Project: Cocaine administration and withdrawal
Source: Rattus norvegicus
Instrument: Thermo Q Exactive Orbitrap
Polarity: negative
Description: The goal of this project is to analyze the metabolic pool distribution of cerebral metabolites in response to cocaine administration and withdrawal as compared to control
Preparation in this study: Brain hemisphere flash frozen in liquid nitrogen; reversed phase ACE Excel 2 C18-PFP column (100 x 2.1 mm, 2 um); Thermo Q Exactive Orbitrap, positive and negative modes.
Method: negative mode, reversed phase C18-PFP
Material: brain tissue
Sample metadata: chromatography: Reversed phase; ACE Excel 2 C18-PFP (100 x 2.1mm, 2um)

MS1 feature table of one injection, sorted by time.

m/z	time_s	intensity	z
404.2	33	6.2e3	-
205.1	34	3.0e4	-
304.0	34	2.1e4	-
233.0	34	8.9e3	-
276.1	34	6.3e3	-
579.0	34	9.7e3	-
319.1	35	2.4e4	1
586.6	35	1.2e4	-
372.9	35	6.4e3	-
552.8	35	1.5e4	-
153.0	35	1.2e4	-
318.4	35	1.0e4	-
85.1	36	3.8e4	-
115.0	36	3.3e4	-
562.5	36	2.3e4	-
560.0	36	2.3e4	1
461.0	36	1.6e4	-
295.0	36	1.5e4	-
417.0	36	1.3e4	-
514.8	36	1.1e4	-
424.9	36	8.0e3	-
471.9	36	6.0e4	-
495.7	36	5.9e4	-
528.7	36	4.0e4	-
488.6	36	3.9e4	-
99.0	36	2.7e4	-
326.9	36	1.9e4	-
199.1	36	1.2e4	-
538.7	36	8.6e3	-
691.5	36	6.2e3	-
175.1	36	2.3e4	1
770.7	36	1.9e4	-
730.2	36	1.2e4	-
528.0	36	9.0e3	-
530.9	36	7.6e3	-
734.7	36	6.3e3	-
387.0	37	5.0e4	-
504.9	37	4.6e4	-
573.7	37	3.6e4	1
616.7	37	3.1e4	-
518.9	37	2.8e4	-
290.1	37	2.7e4	-
339.0	37	2.6e4	-
672.7	37	2.5e4	-
812.9	37	2.1e4	-
406.0	37	1.4e4	-
203.1	37	1.3e4	-
724.0	37	1.0e4	-
549.8	37	9.8e3	-
222.0	37	8.3e3	-
338.2	37	8.0e3	-
746.9	37	7.6e3	-
911.7	37	7.2e3	-
500.4	37	7.0e3	-
254.1	37	7.0e3	-
666.9	37	5.5e4	1
157.0	37	4.8e4	-
193.0	37	4.6e4	-
475.9	37	4.3e4	-
287.0	37	4.1e4	-
469.9	37	4.0e4	-
241.1	37	3.6e4	1
281.1	37	2.3e4	-
591.8	37	2.1e4	-
561.7	37	1.8e4	-
623.0	37	1.4e4	-
127.2	37	8.4e3	-
399.1	38	5.4e4	-
426.9	38	4.2e4	-
160.1	38	4.0e4	-
159.0	38	2.7e4	-
565.0	38	2.4e4	-
441.0	38	2.4e4	-
365.0	38	2.2e4	-
369.1	38	2.1e4	1
484.0	38	2.1e4	-
154.1	38	2.1e4	-
207.1	38	2.0e4	-
220.1	38	2.0e4	-
190.0	38	1.6e4	-
162.1	38	7.3e3	-
315.0	38	5.1e4	-
364.1	38	2.8e4	-
201.0	38	2.8e4	-
391.9	38	2.6e4	-
711.8	38	1.3e4	-
804.9	38	6.7e3	-
217.1	38	2.6e4	-
204.0	38	2.3e4	-
131.1	39	6.3e4	-
208.0	39	5.0e4	-
251.0	39	4.7e4	-
271.0	39	4.2e4	-
355.0	39	3.2e4	-
606.2	39	3.1e4	-
230.0	39	2.7e4	-
413.1	39	2.6e4	-
282.1	39	2.4e4	-
383.1	39	2.3e4	-
407.0	39	2.2e4	-
